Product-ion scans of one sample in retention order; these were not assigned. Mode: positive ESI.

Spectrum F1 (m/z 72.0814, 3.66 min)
(53.0393, 2)
(55.0185, 2)
(55.0550, 45)
(56.0501, 1)
(57.0580, 12)
(72.0813, 100)

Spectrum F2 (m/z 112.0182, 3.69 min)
(56.9655, 62)
(61.0403, 19)
(68.0080, 27)
(68.0501, 4)
(70.9425, 5)
(77.0134, 100)
(84.0814, 7)
(85.0948, 4)
(86.0185, 41)
(88.9522, 4)
(89.0023, 94)
(98.0076, 70)
(107.0127, 6)

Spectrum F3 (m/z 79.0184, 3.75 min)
(56.9655, 20)
(61.0114, 21)
(63.9984, 57)
(67.5104, 5)
(71.3923, 10)
(76.0285, 4)
(79.0217, 100)

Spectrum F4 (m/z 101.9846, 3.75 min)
(56.9655, 100)
(70.0131, 15)
(79.0184, 54)
(88.0235, 24)

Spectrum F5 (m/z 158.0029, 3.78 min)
(56.9655, 4)
(60.9871, 2)
(70.0658, 1)
(74.0241, 1)
(78.9975, 24)
(84.9600, 1)
(97.0079, 67)
(106.9921, 59)
(112.0758, 3)
(112.1121, 2)
(120.0236, 5)
(125.0025, 100)
(130.0078, 9)
(148.0183, 9)
(158.0026, 3)

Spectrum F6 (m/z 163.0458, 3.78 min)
(56.9654, 3)
(76.9285, 2)
(80.9455, 20)
(84.9601, 8)
(98.9560, 6)
(105.0336, 3)
(116.9663, 28)
(122.0191, 8)
(129.0389, 1)
(138.0340, 6)
(139.9820, 55)
(140.0297, 100)
(145.0645, 2)
(163.0457, 55)

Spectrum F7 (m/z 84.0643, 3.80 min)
(55.0549, 3)
(56.0502, 100)
(57.0705, 3)
(70.9692, 3)

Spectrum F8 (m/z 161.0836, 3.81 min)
(56.9655, 36)
(57.0704, 2)
(60.9583, 9)
(69.0705, 4)
(72.9376, 5)
(78.9307, 2)
(78.9501, 8)
(84.9601, 19)
(95.0857, 4)
(96.9605, 3)
(97.0079, 2)
(97.9919, 5)
(102.9706, 3)
(105.0703, 4)
(113.9636, 10)
(114.0911, 4)
(114.9709, 13)
(120.0234, 4)
(133.1014, 3)
(137.9868, 28)
(138.0341, 100)
(161.0830, 6)

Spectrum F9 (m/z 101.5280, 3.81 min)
(56.9654, 100)
(61.0078, 2)
(70.0131, 20)
(79.0183, 56)
(88.0235, 16)

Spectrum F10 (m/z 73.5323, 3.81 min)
(52.7763, 5)
(56.0502, 100)
(56.0583, 19)
(57.0341, 45)
(57.0705, 7)
(71.5133, 8)

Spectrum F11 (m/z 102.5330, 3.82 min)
(56.9655, 100)
(58.9616, 1)
(68.0122, 1)
(70.0131, 9)
(79.0183, 38)
(88.0235, 27)

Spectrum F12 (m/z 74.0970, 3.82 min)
(56.0502, 14)
(57.0341, 5)
(57.0705, 2)
(74.0969, 100)

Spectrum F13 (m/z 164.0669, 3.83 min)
(56.9655, 7)
(81.9455, 2)
(82.0142, 20)
(84.9600, 2)
(100.0246, 100)
(102.0916, 2)
(116.9664, 2)
(117.9662, 6)
(118.0348, 24)
(118.0650, 3)
(120.0333, 2)
(120.1018, 3)
(123.0403, 15)
(128.0811, 2)
(129.0386, 2)
(136.0754, 2)
(139.9824, 2)
(140.0298, 7)
(140.9824, 10)
(141.0245, 36)
(141.0501, 3)
(164.0694, 2)

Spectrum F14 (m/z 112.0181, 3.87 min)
(56.9655, 57)
(61.0403, 29)
(68.0080, 37)
(70.0653, 5)
(77.0133, 100)
(84.0811, 4)
(86.0184, 23)
(89.0023, 97)
(98.0076, 51)
(100.0294, 4)

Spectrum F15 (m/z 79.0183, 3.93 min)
(52.7415, 4)
(54.1136, 4)
(55.6454, 4)
(56.9655, 10)
(57.3201, 4)
(61.0113, 19)
(63.9983, 62)
(66.9838, 5)
(71.3894, 7)
(71.3929, 7)
(79.0217, 100)

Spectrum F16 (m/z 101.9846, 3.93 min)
(56.9655, 100)
(70.0131, 13)
(79.0183, 52)
(88.0235, 23)

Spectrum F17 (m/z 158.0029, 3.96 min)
(56.9655, 5)
(60.9871, 1)
(74.0242, 1)
(78.9975, 21)
(97.0079, 64)
(106.9921, 54)
(112.0759, 3)
(112.1121, 2)
(115.0468, 3)
(120.0237, 5)
(124.0525, 1)
(125.0025, 100)
(130.0079, 10)
(148.0183, 11)
(158.0028, 3)

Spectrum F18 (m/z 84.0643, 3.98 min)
(56.0502, 100)

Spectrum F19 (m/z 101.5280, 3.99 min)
(56.9654, 100)
(61.0078, 2)
(70.0130, 20)
(79.0183, 55)
(88.0235, 15)

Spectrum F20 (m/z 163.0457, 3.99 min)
(76.9283, 1)
(80.9455, 19)
(84.9601, 8)
(98.9556, 6)
(105.0336, 3)
(116.9662, 29)
(122.0192, 6)
(138.0338, 7)
(139.9819, 55)
(140.0296, 100)
(145.0651, 1)
(163.0456, 56)

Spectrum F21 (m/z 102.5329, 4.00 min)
(56.9655, 100)
(70.0130, 14)
(79.0183, 44)
(88.0234, 21)

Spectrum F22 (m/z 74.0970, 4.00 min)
(56.0502, 15)
(57.0342, 6)
(57.0705, 2)
(70.9535, 1)
(74.0969, 100)

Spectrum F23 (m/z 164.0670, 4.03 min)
(82.0141, 16)
(84.9601, 2)
(100.0246, 100)
(102.0914, 2)
(110.0415, 1)
(116.9660, 2)
(117.9663, 6)
(118.0348, 24)
(118.0650, 3)
(120.1015, 3)
(123.0400, 12)
(139.9821, 2)
(140.0297, 6)
(140.9817, 11)
(141.0246, 34)
(141.0508, 3)
(164.0699, 4)

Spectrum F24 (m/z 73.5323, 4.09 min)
(50.2662, 5)
(50.8659, 4)
(56.0502, 100)
(56.0583, 20)
(57.0342, 32)
(57.0705, 5)

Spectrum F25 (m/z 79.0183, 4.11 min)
(50.1344, 5)
(50.3814, 4)
(53.5262, 5)
(56.5702, 4)
(61.0114, 22)
(63.9984, 53)
(71.3886, 7)
(71.3919, 6)
(74.1456, 5)
(79.0217, 100)

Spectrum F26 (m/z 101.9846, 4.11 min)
(56.9655, 100)
(70.0131, 13)
(79.0183, 58)
(88.0235, 23)

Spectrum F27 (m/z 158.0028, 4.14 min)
(56.9655, 4)
(60.9871, 2)
(70.0657, 2)
(74.0243, 2)
(78.9975, 21)
(97.0079, 69)
(106.9921, 57)
(112.0760, 4)
(112.1122, 4)
(115.0470, 3)
(120.0239, 5)
(124.0522, 1)
(125.0025, 100)
(130.0079, 10)
(148.0184, 12)
(158.0024, 3)

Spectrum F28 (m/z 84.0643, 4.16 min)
(56.0501, 100)
(57.0706, 2)
(67.0548, 3)

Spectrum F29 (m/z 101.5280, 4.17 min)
(56.9655, 100)
(59.0610, 1)
(61.0078, 2)
(70.0131, 19)
(79.0183, 54)
(88.0235, 15)

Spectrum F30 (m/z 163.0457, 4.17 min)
(56.9655, 4)
(76.9285, 2)
(79.0549, 1)
(80.9455, 14)
(84.9600, 7)
(98.9559, 4)
(105.0336, 3)
(107.0856, 2)
(115.0543, 1)
(116.9663, 24)
(117.0699, 9)
(122.0191, 8)
(138.0340, 7)
(139.9820, 49)
(140.0297, 100)
(145.0645, 9)
(163.0458, 48)

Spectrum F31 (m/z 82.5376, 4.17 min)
(55.0549, 100)
(56.9655, 54)
(71.0297, 48)
(79.0354, 18)

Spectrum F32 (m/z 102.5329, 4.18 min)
(56.9655, 100)
(70.0131, 8)
(79.0184, 41)
(88.0236, 21)
(97.0284, 2)

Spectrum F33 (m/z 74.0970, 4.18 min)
(56.0502, 13)
(57.0342, 5)
(57.0705, 2)
(70.7685, 1)
(74.0969, 100)

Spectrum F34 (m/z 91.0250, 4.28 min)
(56.9655, 100)
(62.9006, 2)
(65.0393, 2)
(73.0848, 14)
(77.0133, 5)
(77.9010, 2)
(79.0183, 14)
(88.0238, 4)

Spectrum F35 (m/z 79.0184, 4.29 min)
(61.0113, 20)
(63.1954, 4)
(63.9983, 59)
(71.3896, 6)
(71.3931, 8)
(79.0217, 100)

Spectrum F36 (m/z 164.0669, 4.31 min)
(56.9655, 3)
(81.9454, 2)
(82.0142, 18)
(84.9600, 2)
(100.0246, 100)
(105.0333, 2)
(106.0374, 1)
(116.9664, 2)
(117.9658, 3)
(118.0348, 21)
(120.1016, 2)
(123.0403, 13)
(135.1042, 1)
(136.0757, 2)
(139.0295, 2)
(139.9821, 1)
(140.0298, 6)
(140.9816, 10)
(141.0246, 35)
(141.0506, 5)
(164.0699, 5)

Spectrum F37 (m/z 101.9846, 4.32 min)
(56.9655, 100)
(70.0131, 15)
(79.0183, 55)
(88.0235, 22)

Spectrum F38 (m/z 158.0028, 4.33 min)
(56.0501, 2)
(56.9655, 5)
(60.9870, 1)
(74.0241, 1)
(78.9975, 24)
(86.0969, 1)
(97.0079, 62)
(102.0132, 1)
(106.9921, 58)
(112.0761, 3)
(112.1121, 4)
(115.0467, 2)
(120.0238, 7)
(125.0025, 100)
(130.0079, 12)
(148.0183, 12)
(158.0026, 3)

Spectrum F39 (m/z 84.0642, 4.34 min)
(56.0502, 100)
(67.0546, 3)
(70.9695, 6)

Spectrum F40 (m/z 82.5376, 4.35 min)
(55.0549, 100)
(56.9655, 96)
(71.0294, 29)

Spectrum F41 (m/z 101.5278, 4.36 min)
(56.9654, 100)
(59.0610, 1)
(61.0077, 1)
(70.0131, 20)
(79.0183, 53)
(88.0235, 15)
(97.9916, 1)

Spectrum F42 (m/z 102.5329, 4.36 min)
(56.9655, 100)
(59.0680, 1)
(70.0132, 12)
(79.0184, 48)
(88.0235, 19)

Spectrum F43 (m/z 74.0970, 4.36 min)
(56.0502, 13)
(57.0342, 5)
(57.0705, 2)
(70.5121, 1)
(74.0969, 100)

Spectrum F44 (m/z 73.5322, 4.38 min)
(52.7844, 5)
(55.5515, 5)
(56.0502, 100)
(57.0341, 43)
(57.0706, 7)
(70.8176, 6)

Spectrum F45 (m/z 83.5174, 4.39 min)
(55.0548, 14)
(56.0502, 100)
(69.5537, 11)

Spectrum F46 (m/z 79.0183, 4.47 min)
(52.4276, 4)
(59.7132, 4)
(61.0113, 10)
(63.9983, 57)
(66.8201, 4)
(67.0742, 4)
(71.3895, 5)
(73.2265, 5)
(79.0217, 100)

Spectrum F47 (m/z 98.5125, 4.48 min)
(56.0502, 1)
(56.9655, 100)
(70.0656, 2)

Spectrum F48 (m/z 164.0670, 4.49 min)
(56.9654, 5)
(58.0658, 2)
(82.0142, 21)
(84.9600, 3)
(95.0852, 1)
(100.0246, 100)
(102.0918, 2)
(105.0334, 5)
(105.0697, 1)
(106.0371, 14)
(117.9665, 2)
(118.0351, 26)
(118.0654, 2)
(120.1022, 2)
(123.0403, 19)
(136.0754, 2)
(139.0289, 2)
(140.0297, 5)
(140.9823, 8)
(141.0247, 33)
(141.0508, 6)
(164.0698, 6)

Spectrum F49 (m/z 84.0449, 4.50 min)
(56.0502, 24)
(84.0448, 100)

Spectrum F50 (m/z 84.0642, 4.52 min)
(55.0549, 3)
(56.0502, 100)
(57.0709, 3)

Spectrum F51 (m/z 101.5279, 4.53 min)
(56.9654, 100)
(59.0610, 1)
(61.0077, 2)
(70.0131, 19)
(79.0183, 52)
(88.0235, 16)
(97.9916, 1)

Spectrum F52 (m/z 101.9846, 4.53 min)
(56.9655, 100)
(61.0079, 1)
(70.0131, 13)
(70.0802, 3)
(79.0183, 52)
(88.0235, 22)
(97.0288, 2)

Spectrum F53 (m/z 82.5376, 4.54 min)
(55.0549, 100)
(56.9653, 36)

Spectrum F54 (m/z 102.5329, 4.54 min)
(56.9655, 100)
(70.0132, 10)
(79.0184, 34)
(88.0235, 22)

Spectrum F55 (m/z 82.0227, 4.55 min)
(53.9893, 2)
(56.9655, 100)
(67.0421, 2)

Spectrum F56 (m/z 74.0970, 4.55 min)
(56.0502, 12)
(57.0342, 5)
(57.0705, 2)
(74.0969, 100)

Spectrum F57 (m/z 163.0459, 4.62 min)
(56.9654, 2)
(76.9286, 2)
(80.9455, 11)
(84.9600, 6)
(91.0545, 1)
(95.0494, 1)
(98.9563, 2)
(105.0337, 18)
(107.0855, 1)
(116.9663, 17)
(122.0192, 8)
(138.0342, 7)
(139.9820, 35)
(140.0296, 100)
(163.0457, 56)

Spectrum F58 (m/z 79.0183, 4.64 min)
(61.0112, 10)
(63.9983, 61)
(71.5686, 7)
(72.4194, 4)
(73.0306, 4)
(79.0217, 100)

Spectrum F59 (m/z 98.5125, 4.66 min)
(56.9655, 100)
(70.0657, 3)

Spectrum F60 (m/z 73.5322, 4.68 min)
(56.0502, 100)
(57.0341, 43)
(57.0707, 10)
(61.0087, 6)
(61.1065, 5)
(62.5261, 6)

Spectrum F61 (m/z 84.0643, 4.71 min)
(55.0549, 2)
(56.0502, 100)
(57.0707, 2)
(67.0549, 3)

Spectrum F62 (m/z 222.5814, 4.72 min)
(54.0345, 12)
(56.9655, 30)
(84.9965, 5)
(97.9916, 4)
(103.0069, 18)
(121.0173, 7)
(125.9863, 5)
(158.9697, 7)
(163.0177, 8)
(170.0122, 7)
(171.9915, 5)
(174.9847, 4)
(176.9804, 100)
(181.0282, 3)
(181.9859, 8)
(182.0114, 4)
(184.0280, 11)
(188.0229, 21)
(194.9913, 12)
(199.9964, 78)
(200.0221, 4)
(202.0385, 24)

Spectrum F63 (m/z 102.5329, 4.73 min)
(56.9655, 100)
(70.0132, 13)
(79.0184, 44)
(88.0235, 21)

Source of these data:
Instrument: Q Exactive Plus
Method: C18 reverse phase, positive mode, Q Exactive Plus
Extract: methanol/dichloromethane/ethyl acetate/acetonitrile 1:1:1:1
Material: backyard soil
Setting: city: Collegeville
State: PA
Project: Universtiy of Oklahoma USA soils 2019
Tags: soil, citizen science
Repository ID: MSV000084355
